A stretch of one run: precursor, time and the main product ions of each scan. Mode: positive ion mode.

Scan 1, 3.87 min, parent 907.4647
m/z: 426.206 225.139 443.233 688.327 427.209 169.076 670.318 689.334 245.118 387.169 644.339 219.102 196.112
Abundance: 100 38 22 22 14 14 7 6 6 6 6 5 4

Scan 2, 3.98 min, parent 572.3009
m/z: 404.185 572.300 405.189 460.212
Abundance: 100 38 15 5

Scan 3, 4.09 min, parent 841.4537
m/z: 579.333 426.218 361.227 562.307 217.097 177.091 225.138 580.336 205.122 443.244 351.186 169.076 563.311 561.320 523.269 137.096 427.221 362.233
Abundance: 100 62 43 40 34 22 21 20 16 15 15 9 8 8 7 7 7 7

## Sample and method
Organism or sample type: Aspergillus sp.
Acquired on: LTQ Orbitrap XL
Study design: Aspergillus sp. MEXU 27854, a marine-facultative fungus from sandy intertidal soil, was studied for its secondary metabolites and biosynthetic gene clusters. Crude extract and isolated pure compounds were analysed by LC-MS/MS and molecular networking, together with genome mining.
Strain: MEXU 27854
Genome: JAGMTT000000000
Project: Acapulco Bay Aspergillus sp ACA9 for publication
Keywords: Marine Fungi, Dioxomorpholines, BGC
Accession: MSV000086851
